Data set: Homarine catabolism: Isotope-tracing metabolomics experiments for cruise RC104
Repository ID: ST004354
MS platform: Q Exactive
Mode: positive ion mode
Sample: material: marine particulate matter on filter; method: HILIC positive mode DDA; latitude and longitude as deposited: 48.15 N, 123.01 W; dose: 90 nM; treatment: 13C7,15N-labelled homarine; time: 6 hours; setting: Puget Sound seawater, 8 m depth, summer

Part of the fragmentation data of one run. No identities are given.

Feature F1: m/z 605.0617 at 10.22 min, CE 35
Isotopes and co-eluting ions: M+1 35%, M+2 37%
71.0378  0.251 | 88.0641  0.444 | 177.0435  0.763 | 179.0406  0.820 | 226.9300  0.202 | 283.0505  0.364 | 285.0466  0.605 | 336.0538  0.185 | 338.0501  1.000 | 340.0475  0.486

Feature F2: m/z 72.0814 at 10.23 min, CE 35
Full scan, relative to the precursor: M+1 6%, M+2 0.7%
55.0550  0.143 | 57.0581  0.045 | 72.0815  1.000

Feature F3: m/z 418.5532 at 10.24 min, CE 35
66.0797  0.808 | 91.0786  0.895 | 117.8493  0.888 | 127.0910  0.771 | 131.0064  0.903 | 228.7982  1.000 | 369.2188  0.892 | 377.7318  0.915 | 415.8978  0.931

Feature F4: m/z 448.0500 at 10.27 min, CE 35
64.9548  0.456 | 88.0643  0.456 | 101.8811  0.406 | 156.0431  0.507 | 179.0405  1.000 | 181.0381  0.557 | 222.0573  0.468 | 327.9570  0.449 | 362.4311  0.438 | 421.2348  0.495

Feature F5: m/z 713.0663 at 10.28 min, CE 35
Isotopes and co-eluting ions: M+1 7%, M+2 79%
71.0378  0.192 | 88.0642  0.404 | 177.0436  0.903 | 179.0406  1.000 | 283.0498  0.412 | 285.0470  0.991 | 287.0440  0.571 | 336.0535  0.260 | 338.0500  0.929 | 340.0473  0.829

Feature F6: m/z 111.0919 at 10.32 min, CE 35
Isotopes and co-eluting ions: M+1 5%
70.0658  0.162 | 111.0920  1.000

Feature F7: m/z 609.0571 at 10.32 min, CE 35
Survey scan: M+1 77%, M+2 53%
88.0641  0.442 | 90.0612  0.359 | 177.0439  0.340 | 179.0405  1.000 | 181.0379  0.379 | 285.0468  0.336 | 287.0441  0.377 | 302.0000  0.270 | 340.0471  0.527 | 342.0443  0.416

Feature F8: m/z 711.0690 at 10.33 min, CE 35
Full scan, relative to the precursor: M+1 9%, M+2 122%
71.0377  0.175 | 88.0642  0.451 | 177.0436  1.000 | 179.0406  0.746 | 283.0499  0.519 | 285.0470  0.769 | 287.0445  0.186 | 336.0532  0.426 | 338.0501  0.907 | 340.0474  0.344

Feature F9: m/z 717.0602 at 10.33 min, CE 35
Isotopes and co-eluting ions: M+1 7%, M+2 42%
88.0641  0.350 | 177.0436  0.354 | 179.0405  1.000 | 181.0376  0.502 | 285.0467  0.458 | 287.0438  0.792 | 289.0409  0.369 | 338.0499  0.312 | 340.0471  0.757 | 342.0442  0.622

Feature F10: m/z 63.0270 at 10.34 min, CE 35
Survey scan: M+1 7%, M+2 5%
59.9672  0.017 | 61.0114  0.274 | 63.0270  1.000

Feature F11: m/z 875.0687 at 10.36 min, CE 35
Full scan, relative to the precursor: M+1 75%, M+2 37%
72.9273  0.344 | 177.0435  0.700 | 179.0405  1.000 | 285.0469  0.837 | 287.0438  0.648 | 338.0503  0.963 | 340.0471  0.783 | 393.0486  0.434 | 446.0523  0.710 | 715.2318  0.566

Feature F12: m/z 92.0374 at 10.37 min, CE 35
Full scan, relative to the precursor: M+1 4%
52.0190  1.000 | 65.0267  0.218 | 66.0219  0.111 | 66.9869  0.080 | 72.9284  0.094 | 72.9748  0.081 | 72.9851  0.069 | 76.0935  0.089 | 92.0377  0.104

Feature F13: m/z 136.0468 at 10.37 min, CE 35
55.0186  0.024 | 56.0219  0.024 | 63.0270  0.791 | 64.0264  0.176 | 64.0304  0.540 | 73.0291  0.965 | 74.0324  1.000 | 91.0396  0.024 | 121.0888  0.031

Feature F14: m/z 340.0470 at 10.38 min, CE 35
71.0377  0.140 | 73.0347  0.151 | 88.0640  0.297 | 88.9903  0.125 | 177.0432  0.337 | 179.0405  1.000 | 181.0374  0.252 | 220.7871  0.128 | 220.7980  0.329 | 271.7838  0.134

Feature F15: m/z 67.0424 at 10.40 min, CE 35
52.2136  1.000 | 56.5329  0.885 | 62.0725  0.798 | 64.2128  0.846

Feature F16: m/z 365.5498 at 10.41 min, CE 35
55.0005  0.806 | 210.8117  1.000 | 307.3469  0.915 | 336.0606  0.906

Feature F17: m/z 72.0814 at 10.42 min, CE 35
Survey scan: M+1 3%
55.0550  0.147 | 56.0502  0.006 | 57.0581  0.043 | 72.0814  1.000

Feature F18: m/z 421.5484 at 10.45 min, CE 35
66.9523  0.627 | 75.9297  0.528 | 82.9098  0.507 | 219.9313  0.653 | 277.1505  0.585 | 302.0006  1.000 | 350.1197  0.649

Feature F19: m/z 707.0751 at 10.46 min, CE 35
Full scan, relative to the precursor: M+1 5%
71.0377  0.135 | 88.0642  0.369 | 105.0904  0.035 | 177.0436  0.964 | 230.0467  0.078 | 283.0498  0.830 | 336.0531  1.000 | 357.3474  0.025 | 404.9320  0.025 | 535.3359  0.025

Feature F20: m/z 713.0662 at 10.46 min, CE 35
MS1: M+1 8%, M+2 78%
88.0641  0.426 | 177.0435  0.727 | 179.0405  1.000 | 181.0378  0.173 | 283.0497  0.332 | 285.0467  0.705 | 287.0440  0.430 | 336.0529  0.191 | 338.0501  0.812 | 340.0471  0.596

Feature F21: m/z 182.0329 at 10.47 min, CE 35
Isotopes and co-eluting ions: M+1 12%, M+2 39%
58.9541  0.064 | 99.9803  0.048 | 117.9907  0.602 | 123.0442  0.027 | 136.0011  1.000 | 136.0757  0.082 | 141.0064  0.123 | 159.0170  0.219 | 165.0544  0.034 | 182.0330  0.028

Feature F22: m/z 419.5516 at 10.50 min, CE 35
88.0641  0.923 | 107.0372  0.541 | 143.9603  0.567 | 177.0434  1.000 | 179.0407  0.870 | 188.9517  0.512 | 203.2122  0.550 | 312.3633  0.569 | 338.0507  0.577 | 406.0103  0.567

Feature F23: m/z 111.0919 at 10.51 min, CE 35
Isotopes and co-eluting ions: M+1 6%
70.0658  0.169 | 111.0920  1.000

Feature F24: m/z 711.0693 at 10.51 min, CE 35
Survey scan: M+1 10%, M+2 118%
71.0378  0.141 | 88.0641  0.405 | 177.0434  1.000 | 179.0405  0.649 | 283.0495  0.455 | 285.0466  0.662 | 287.0435  0.179 | 336.0529  0.365 | 338.0499  0.710 | 340.0472  0.256

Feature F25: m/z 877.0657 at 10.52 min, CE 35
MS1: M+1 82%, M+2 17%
177.0435  0.572 | 179.0406  1.000 | 181.0382  0.588 | 287.0437  0.802 | 338.0508  0.986 | 340.0479  0.948 | 393.0502  0.831 | 394.0487  0.554 | 395.0487  0.538 | 448.0507  0.551

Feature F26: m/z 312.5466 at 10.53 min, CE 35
91.0546  0.847 | 101.9295  0.303 | 106.0285  0.323 | 127.9440  0.297 | 177.0428  0.373 | 179.0407  0.452 | 187.0451  0.365 | 201.9250  0.316 | 216.1213  0.289 | 220.2543  1.000

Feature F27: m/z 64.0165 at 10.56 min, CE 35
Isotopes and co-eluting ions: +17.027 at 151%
64.0304  1.000 | 64.4240  0.832 | 64.4483  0.720

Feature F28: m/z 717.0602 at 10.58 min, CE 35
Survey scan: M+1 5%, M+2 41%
88.0641  0.407 | 177.0436  0.391 | 179.0404  1.000 | 181.0376  0.628 | 285.0467  0.477 | 287.0438  0.842 | 289.0406  0.385 | 338.0504  0.313 | 340.0471  0.928 | 342.0440  0.715

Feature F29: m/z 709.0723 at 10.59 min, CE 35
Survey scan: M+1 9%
71.0377  0.137 | 88.0641  0.331 | 177.0434  1.000 | 179.0405  0.290 | 230.0466  0.059 | 283.0497  0.647 | 285.0468  0.395 | 336.0528  0.756 | 338.0498  0.560 | 391.0526  0.057

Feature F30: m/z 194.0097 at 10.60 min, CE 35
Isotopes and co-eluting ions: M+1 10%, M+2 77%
58.0659  0.210 | 71.0736  0.092 | 72.0815  1.000 | 123.0111  0.317 | 135.0441  0.840 | 147.0803  0.080 | 182.0133  0.059

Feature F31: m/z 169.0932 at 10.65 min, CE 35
74.9315  0.084 | 89.0553  0.031 | 104.0742  0.362 | 105.9961  0.083 | 122.0846  0.305 | 124.0065  1.000 | 133.9682  0.035 | 151.0828  0.201 | 151.9787  0.032 | 169.0932  0.155

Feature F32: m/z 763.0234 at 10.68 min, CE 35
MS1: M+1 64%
68.8784  0.648 | 72.8809  0.827 | 72.9844  0.688 | 77.0858  0.627 | 81.9368  0.609 | 135.8906  0.655 | 238.9837  0.659 | 414.5080  0.750 | 714.9625  1.000

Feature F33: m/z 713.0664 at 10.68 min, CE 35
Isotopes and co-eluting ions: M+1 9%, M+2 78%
88.0642  0.424 | 177.0436  0.961 | 179.0406  1.000 | 181.0377  0.196 | 283.0499  0.357 | 285.0468  0.818 | 287.0439  0.471 | 336.0525  0.240 | 338.0501  0.810 | 340.0474  0.645

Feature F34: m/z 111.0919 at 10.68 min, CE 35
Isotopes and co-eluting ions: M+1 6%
70.0658  0.161 | 111.0920  1.000

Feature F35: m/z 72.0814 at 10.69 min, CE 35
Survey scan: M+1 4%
55.0550  0.152 | 57.0581  0.052 | 72.0815  1.000

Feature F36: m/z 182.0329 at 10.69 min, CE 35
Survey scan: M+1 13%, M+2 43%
58.9542  0.062 | 99.9803  0.051 | 117.9907  0.583 | 136.0011  1.000 | 141.0064  0.123 | 159.0171  0.204 | 182.0329  0.023

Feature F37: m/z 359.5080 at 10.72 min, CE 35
94.0263  0.888 | 164.0365  0.992 | 194.1273  0.931 | 226.9310  1.000

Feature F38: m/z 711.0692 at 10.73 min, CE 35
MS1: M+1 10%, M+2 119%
71.0377  0.185 | 88.0641  0.429 | 177.0434  1.000 | 179.0405  0.694 | 283.0496  0.547 | 285.0466  0.815 | 287.0433  0.172 | 336.0528  0.516 | 338.0499  0.923 | 340.0471  0.320

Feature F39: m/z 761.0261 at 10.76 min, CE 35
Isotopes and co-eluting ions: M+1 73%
117.0607  0.642 | 194.9959  0.818 | 236.9866  1.000 | 334.0052  0.648 | 350.7914  0.580 | 377.2433  0.608 | 413.5081  0.771 | 591.1243  0.635 | 630.2310  0.672 | 670.6674  0.720

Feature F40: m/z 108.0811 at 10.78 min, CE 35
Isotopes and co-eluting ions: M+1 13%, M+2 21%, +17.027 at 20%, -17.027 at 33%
70.0658  0.054 | 108.0811  1.000

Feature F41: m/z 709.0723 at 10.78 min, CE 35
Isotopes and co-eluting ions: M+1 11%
71.0378  0.140 | 88.0642  0.339 | 177.0435  1.000 | 179.0405  0.308 | 230.0465  0.072 | 283.0499  0.691 | 285.0468  0.365 | 336.0531  0.647 | 338.0502  0.524 | 391.0539  0.038

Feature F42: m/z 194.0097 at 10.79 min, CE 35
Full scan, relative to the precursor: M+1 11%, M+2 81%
58.0659  0.177 | 62.9212  0.049 | 71.0737  0.086 | 72.0815  1.000 | 123.0112  0.233 | 135.0441  0.620

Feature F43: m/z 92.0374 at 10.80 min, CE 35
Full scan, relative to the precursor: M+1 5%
52.0190  1.000 | 65.0268  0.284 | 66.0220  0.135 | 92.0375  0.134

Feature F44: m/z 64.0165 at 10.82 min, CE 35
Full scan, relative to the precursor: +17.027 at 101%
51.0015  1.000 | 57.9555  0.953 | 61.2856  0.969

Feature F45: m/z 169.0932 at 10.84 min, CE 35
75.0763  0.031 | 89.0424  0.033 | 104.0743  1.000 | 105.9960  0.029 | 122.0847  0.658 | 124.0065  0.347 | 151.0828  0.393 | 151.9787  0.022 | 169.0933  0.434

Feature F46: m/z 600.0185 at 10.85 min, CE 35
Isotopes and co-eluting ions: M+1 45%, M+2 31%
54.9536  0.800 | 67.0268  1.000 | 71.0879  0.862 | 83.0514  0.852 | 90.1267  0.924 | 402.3029  0.886 | 505.2286  0.872

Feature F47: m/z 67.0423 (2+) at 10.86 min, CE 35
51.7240  0.844 | 53.1990  0.935 | 54.8591  0.997 | 64.0432  0.999 | 69.5376  0.885 | 72.5077  1.000 | 105.1739  0.875 | 111.3696  0.942 | 121.2093  0.806 | 129.2174  0.919

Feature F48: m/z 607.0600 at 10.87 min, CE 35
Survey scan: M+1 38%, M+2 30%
88.0642  0.490 | 90.0612  0.216 | 177.0435  0.667 | 179.0405  1.000 | 181.0376  0.287 | 285.0467  0.738 | 287.0440  0.444 | 338.0500  0.523 | 340.0469  0.679 | 342.0439  0.214

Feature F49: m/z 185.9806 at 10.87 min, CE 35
54.9120  0.043 | 62.9487  0.043 | 73.0203  0.042 | 121.9854  0.478 | 139.9957  1.000 | 145.0012  0.106 | 151.9789  0.054 | 162.0156  0.047 | 163.0119  0.157 | 177.9455  0.044

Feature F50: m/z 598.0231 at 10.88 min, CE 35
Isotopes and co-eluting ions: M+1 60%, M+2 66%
50.9172  0.771 | 56.9674  0.732 | 167.1081  0.977 | 224.7780  0.793 | 269.1956  1.000 | 362.3905  0.836 | 407.3934  0.814 | 482.8741  0.885 | 535.8793  0.903

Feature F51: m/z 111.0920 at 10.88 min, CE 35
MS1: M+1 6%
70.0658  0.167 | 111.0920  1.000

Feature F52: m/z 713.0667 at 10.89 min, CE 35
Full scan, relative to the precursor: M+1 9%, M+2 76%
88.0642  0.404 | 177.0435  1.000 | 179.0406  0.981 | 181.0375  0.203 | 283.0495  0.314 | 285.0467  0.739 | 287.0439  0.442 | 336.0526  0.207 | 338.0499  0.830 | 340.0471  0.665

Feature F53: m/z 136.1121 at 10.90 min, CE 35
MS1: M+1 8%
121.0888  0.021 | 136.1121  1.000

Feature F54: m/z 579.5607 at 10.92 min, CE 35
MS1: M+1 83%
83.0681  0.550 | 104.0087  0.510 | 111.9447  0.523 | 176.8342  0.851 | 205.0399  0.613 | 213.9259  0.584 | 224.7739  1.000 | 267.1914  0.657 | 422.6511  0.601 | 498.8638  0.641

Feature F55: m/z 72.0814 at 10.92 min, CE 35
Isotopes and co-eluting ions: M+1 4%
55.0550  0.155 | 57.0581  0.051 | 72.0815  1.000

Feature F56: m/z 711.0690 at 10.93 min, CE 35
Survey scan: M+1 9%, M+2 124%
71.0377  0.137 | 88.0641  0.397 | 177.0435  1.000 | 179.0405  0.641 | 283.0498  0.494 | 285.0467  0.669 | 287.0439  0.153 | 336.0530  0.351 | 338.0499  0.714 | 340.0468  0.269

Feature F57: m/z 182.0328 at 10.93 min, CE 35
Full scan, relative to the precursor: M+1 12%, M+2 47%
58.9541  0.074 | 99.9803  0.073 | 117.9906  0.688 | 136.0010  1.000 | 141.0064  0.112 | 159.0170  0.234

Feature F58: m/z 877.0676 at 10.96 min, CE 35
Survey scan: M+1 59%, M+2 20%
177.0435  0.315 | 179.0408  0.844 | 217.0388  0.465 | 217.0514  1.000 | 285.0470  0.567 | 287.0452  0.401 | 338.0504  0.579 | 340.0474  0.562 | 342.0447  0.543 | 395.0477  0.308

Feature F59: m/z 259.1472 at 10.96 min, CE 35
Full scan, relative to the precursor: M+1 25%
58.0508  0.757 | 58.9134  0.963 | 82.9887  0.915 | 106.1444  0.756 | 183.0936  0.833 | 184.0847  1.000

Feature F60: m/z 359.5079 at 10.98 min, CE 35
75.9264  0.864 | 130.0375  1.000 | 226.9462  0.975 | 229.0279  0.991
